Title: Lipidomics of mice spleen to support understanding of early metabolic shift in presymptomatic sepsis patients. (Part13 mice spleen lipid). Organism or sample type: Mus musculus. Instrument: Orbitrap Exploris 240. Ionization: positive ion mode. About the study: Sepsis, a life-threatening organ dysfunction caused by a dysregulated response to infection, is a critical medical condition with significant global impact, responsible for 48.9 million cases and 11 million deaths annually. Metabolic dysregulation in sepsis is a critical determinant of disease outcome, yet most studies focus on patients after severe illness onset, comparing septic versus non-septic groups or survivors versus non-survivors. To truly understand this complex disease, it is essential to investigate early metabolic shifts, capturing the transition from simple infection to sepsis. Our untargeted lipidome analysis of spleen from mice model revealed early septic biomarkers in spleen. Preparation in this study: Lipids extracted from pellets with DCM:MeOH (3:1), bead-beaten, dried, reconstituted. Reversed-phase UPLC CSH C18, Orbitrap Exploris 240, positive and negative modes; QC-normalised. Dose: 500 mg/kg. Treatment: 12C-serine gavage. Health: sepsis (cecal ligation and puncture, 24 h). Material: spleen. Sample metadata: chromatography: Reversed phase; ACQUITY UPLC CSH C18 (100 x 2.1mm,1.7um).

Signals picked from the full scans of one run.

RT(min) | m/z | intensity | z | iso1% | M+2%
14.11 | 648.593 | 1.1e6 | 1 | 39 | -
14.11 | 1190.311 | 9.0e5 | - | - | -
14.11 | 631.566 | 7.2e5 | 1 | 56 | -
14.11 | 884.713 | 6.7e5 | 1 | 67 | -
14.11 | 669.523 | 4.9e5 | 1 | 51 | -
14.11 | 793.614 | 4.1e5 | 1 | 76 | -
14.11 | 758.606 | 4.0e5 | 1 | 48 | -
14.11 | 1141.215 | 3.9e5 | - | - | -
14.11 | 811.624 | 3.8e5 | 1 | 67 | -
14.11 | 834.606 | 3.0e5 | - | - | -
14.11 | 452.395 | 2.1e5 | - | - | -
14.12 | 1330.225 | 2.6e6 | 1 | 53 | 29
14.12 | 1144.273 | 2.0e6 | 1 | 107 | 100
14.12 | 1158.288 | 1.6e6 | 1 | 100 | -
14.12 | 1191.314 | 1.3e6 | 1 | 95 | 61
14.12 | 634.614 | 1.1e6 | 1 | 46 | -
14.12 | 648.629 | 9.8e5 | 1 | 49 | -
14.12 | 674.608 | 8.2e5 | 1 | 51 | -
14.12 | 656.596 | 7.4e5 | - | - | -
14.12 | 1354.254 | 4.9e5 | - | - | -
14.12 | 852.685 | 4.6e5 | 1 | 53 | -
14.12 | 1137.172 | 4.4e5 | 1 | 109 | 88
14.12 | 695.537 | 4.1e5 | - | - | -
14.12 | 1250.226 | 3.8e5 | 1 | 114 | -
14.12 | 707.704 | 3.4e5 | - | - | -
14.12 | 616.603 | 3.2e5 | - | - | -
14.12 | 1165.283 | 3.1e5 | 1 | 61 | -
14.12 | 1157.270 | 2.9e5 | - | - | -
14.12 | 1156.185 | 2.4e5 | 1 | 97 | 67
14.12 | 549.507 | 2.3e5 | - | - | -
14.12 | 856.681 | 2.3e5 | - | - | -
14.12 | 857.683 | 2.2e5 | - | - | -
14.13 | 1206.303 | 1.6e6 | 1 | 119 | -
14.13 | 1262.359 | 6.2e5 | 1 | 117 | -
14.13 | 1052.372 | 4.3e5 | 1 | 93 | 69
14.13 | 982.251 | 4.2e5 | 1 | 83 | 61
14.13 | 1024.341 | 3.9e5 | - | - | -
14.13 | 670.611 | 3.2e5 | - | - | -
14.13 | 657.581 | 3.0e5 | 1 | 68 | -
14.13 | 1357.254 | 3.0e5 | 1 | 68 | -
14.14 | 679.564 | 7.1e5 | 1 | 37 | -
14.14 | 1025.342 | 4.8e5 | 1 | 73 | 55
14.14 | 608.598 | 3.8e5 | 1 | 39 | -
14.14 | 1038.348 | 3.1e5 | - | - | -
14.14 | 630.580 | 2.2e5 | - | - | -
14.15 | 798.682 | 2.2e6 | 1 | 61 | 13
14.15 | 820.664 | 1.7e6 | 1 | 46 | 15
14.15 | 1233.373 | 3.8e5 | - | - | -
14.15 | 1327.317 | 3.2e5 | 1 | 65 | -
14.15 | 834.640 | 3.1e5 | 1 | 53 | 56
14.15 | 1420.277 | 2.1e5 | - | - | -
14.16 | 1225.302 | 1.5e6 | 1 | 101 | 82
14.16 | 1218.256 | 1.3e6 | - | - | -
14.16 | 1206.233 | 1.3e6 | - | - | -
14.16 | 1323.323 | 9.2e5 | - | - | -
14.16 | 770.259 | 5.1e5 | - | - | -
14.16 | 771.259 | 4.5e5 | 1 | 61 | -
14.16 | 1479.242 | 3.4e5 | - | - | -
14.16 | 1202.227 | 3.1e5 | 1 | 106 | -
14.16 | 1476.242 | 2.8e5 | 1 | 120 | -
14.16 | 1285.364 | 2.7e5 | - | - | -
14.16 | 686.202 | 2.2e5 | - | - | -
14.17 | 1224.303 | 1.1e6 | - | - | -
14.17 | 888.304 | 1.0e6 | 1 | 82 | 73
14.17 | 1325.321 | 8.8e5 | - | - | -
14.17 | 1283.368 | 8.5e5 | - | - | -
14.17 | 854.700 | 4.6e5 | - | - | -
14.17 | 1311.298 | 2.4e5 | - | - | -
14.17 | 1188.376 | 2.2e5 | - | - | -
14.18 | 844.679 | 1.5e6 | 1 | 46 | -
14.19 | 817.301 | 2.4e6 | 1 | 83 | 40
14.19 | 1280.367 | 9.3e5 | - | - | -
14.19 | 995.256 | 4.5e5 | - | - | -
14.19 | 1265.335 | 4.0e5 | - | - | -
14.19 | 1446.382 | 3.7e5 | - | - | -
14.21 | 1140.732 | 1.9e6 | 1 | 96 | 44
14.21 | 758.258 | 1.3e6 | - | - | -
14.21 | 764.574 | 1.1e6 | - | - | -
14.21 | 1261.326 | 1.0e6 | 1 | 94 | -
14.21 | 841.716 | 5.8e5 | - | - | -
14.21 | 1177.298 | 5.6e5 | - | - | -
14.21 | 629.196 | 3.8e5 | - | - | -
14.21 | 468.389 | 3.7e5 | - | - | -
14.21 | 227.449 | 3.5e5 | - | - | -
14.21 | 625.237 | 2.4e5 | - | - | -
14.22 | 1317.294 | 2.5e6 | 1 | 89 | 55
14.22 | 1335.392 | 2.3e6 | - | - | -
14.22 | 1383.290 | 2.3e6 | - | - | -
14.22 | 1294.566 | 2.2e6 | - | - | -
14.22 | 1294.164 | 1.9e6 | 1 | 118 | -
14.22 | 1315.294 | 1.8e6 | 1 | 104 | -
14.22 | 1297.201 | 1.6e6 | 1 | 59 | -
14.22 | 1321.378 | 1.5e6 | - | - | -
14.22 | 1297.525 | 1.4e6 | - | - | -
14.22 | 1281.368 | 1.4e6 | - | - | -
14.22 | 759.260 | 1.2e6 | 1 | 56 | -
14.22 | 203.086 | 1.0e6 | - | - | -
14.22 | 1259.328 | 1.0e6 | - | - | -
14.22 | 359.029 | 9.7e5 | - | - | -
14.22 | 1067.644 | 9.6e5 | 1 | 89 | 44
14.22 | 355.070 | 9.6e5 | - | - | -
14.22 | 299.062 | 8.2e5 | - | - | -
14.22 | 1297.104 | 8.1e5 | - | - | -
14.22 | 634.613 | 6.9e5 | - | - | -
14.22 | 1279.338 | 6.9e5 | - | - | -
14.22 | 268.978 | 6.9e5 | - | - | -
14.22 | 1388.292 | 5.7e5 | - | - | -
14.22 | 818.663 | 5.3e5 | 1 | 74 | -
14.22 | 1356.320 | 5.2e5 | - | - | -
14.22 | 285.010 | 5.1e5 | - | - | -
14.22 | 323.597 | 4.7e5 | - | - | -
14.22 | 323.847 | 4.6e5 | - | - | -
14.22 | 324.346 | 4.5e5 | - | - | -
14.22 | 1112.701 | 3.9e5 | - | - | -
14.22 | 324.335 | 3.7e5 | - | - | -
14.22 | 528.411 | 3.6e5 | - | - | -
14.22 | 324.097 | 3.4e5 | - | - | -
14.22 | 804.489 | 3.4e5 | - | - | -
14.22 | 924.272 | 3.3e5 | - | - | -
14.22 | 628.195 | 3.3e5 | - | - | -
14.22 | 512.416 | 3.0e5 | - | - | -
14.22 | 1252.333 | 2.7e5 | - | - | -
14.22 | 756.634 | 2.4e5 | - | - | -
14.23 | 837.681 | 2.5e6 | 1 | 47 | -
14.23 | 870.695 | 9.1e5 | 1 | 60 | -
14.23 | 610.625 | 5.0e5 | - | - | -
14.23 | 1309.383 | 3.6e5 | 1 | 121 | -
14.23 | 537.536 | 3.5e5 | - | - | -
14.23 | 496.421 | 3.4e5 | - | - | -
14.23 | 566.570 | 2.8e5 | - | - | -
14.23 | 484.384 | 2.7e5 | - | - | -
14.23 | 685.204 | 2.6e5 | - | - | -
14.23 | 660.489 | 2.5e5 | - | - | -
14.23 | 746.602 | 2.2e5 | - | - | -
14.24 | 603.532 | 1.0e6 | - | - | -
14.24 | 1151.309 | 2.5e5 | - | - | -
14.25 | 1200.070 | 1.5e6 | 1 | 85 | -
14.25 | 1282.367 | 1.0e6 | 1 | 95 | -
14.25 | 1359.320 | 4.7e5 | - | - | -
14.25 | 1414.377 | 3.6e5 | 1 | 81 | 47
14.26 | 710.516 | 4.4e5 | - | - | -
14.26 | 749.486 | 4.2e5 | - | - | -
14.26 | 684.203 | 3.9e5 | - | - | -
14.26 | 624.237 | 3.4e5 | - | - | -
14.26 | 1163.344 | 3.4e5 | - | - | -
14.26 | 920.709 | 3.0e5 | - | - | -
14.26 | 593.598 | 2.9e5 | - | - | -
14.26 | 740.641 | 2.8e5 | - | - | -
14.26 | 710.392 | 2.5e5 | - | - | -
14.27 | 656.619 | 2.2e6 | 1 | 43 | -
14.27 | 642.603 | 1.9e6 | 1 | 49 | -
14.27 | 341.305 | 1.4e6 | 1 | 19 | -
14.27 | 597.545 | 1.4e6 | 1 | 40 | -
14.27 | 750.407 | 1.3e6 | 1 | 55 | 54
14.27 | 313.274 | 1.3e6 | - | - | -
14.27 | 1232.041 | 9.4e5 | 1 | 80 | 50
14.27 | 1211.109 | 6.5e5 | - | - | -
14.27 | 670.634 | 6.5e5 | - | - | -
14.27 | 674.608 | 6.4e5 | - | - | -
14.27 | 640.588 | 5.2e5 | - | - | -
14.27 | 657.583 | 4.3e5 | - | - | -
14.27 | 653.548 | 3.3e5 | - | - | -
14.27 | 631.566 | 3.1e5 | - | - | -
14.27 | 817.471 | 2.5e5 | - | - | -
14.28 | 1324.319 | 2.4e6 | 1 | 71 | 47
14.28 | 687.515 | 1.0e6 | 1 | 50 | -
14.28 | 681.499 | 8.7e5 | - | - | -
14.28 | 679.564 | 4.3e5 | - | - | -
14.28 | 1328.316 | 4.3e5 | 1 | 49 | -
14.28 | 677.486 | 4.2e5 | - | - | -
14.28 | 755.502 | 2.9e5 | - | - | -
14.28 | 549.507 | 2.9e5 | - | - | -
14.28 | 1308.300 | 2.8e5 | 1 | 127 | -
14.28 | 950.803 | 2.8e5 | 1 | 76 | -
14.28 | 1371.270 | 2.6e5 | 1 | 64 | -
14.28 | 1354.257 | 2.4e5 | - | - | -
14.28 | 514.395 | 2.2e5 | - | - | -
14.29 | 894.696 | 1.2e6 | 1 | 58 | -
14.29 | 1085.307 | 4.4e5 | 1 | 103 | 59
14.29 | 1098.323 | 3.2e5 | - | - | -
14.29 | 1159.290 | 3.0e5 | - | - | -
14.29 | 1412.380 | 2.6e5 | - | - | -
14.30 | 1142.384 | 2.1e6 | 1 | 95 | 104
14.30 | 1156.388 | 1.8e6 | 1 | 104 | 89
14.30 | 1113.340 | 1.3e6 | - | - | -
14.30 | 1155.382 | 1.0e6 | - | - | -
14.30 | 1112.339 | 9.1e5 | - | - | -
14.30 | 1122.241 | 8.8e5 | 1 | 44 | -
14.30 | 778.589 | 6.7e5 | 1 | 54 | -
14.30 | 1100.326 | 5.6e5 | 1 | 51 | -
14.30 | 526.432 | 4.4e5 | - | - | -
14.30 | 1099.324 | 4.1e5 | - | - | -
14.30 | 1084.304 | 4.0e5 | - | - | -
14.30 | 1287.271 | 2.5e5 | - | - | -
14.31 | 721.596 | 1.5e6 | 1 | 50 | 12
14.31 | 716.640 | 1.0e6 | 1 | 54 | -
14.31 | 1115.515 | 7.3e5 | 1 | 85 | -
14.31 | 1115.194 | 6.5e5 | - | - | -
14.31 | 1141.366 | 5.3e5 | - | - | -
14.31 | 1115.482 | 4.9e5 | - | - | -
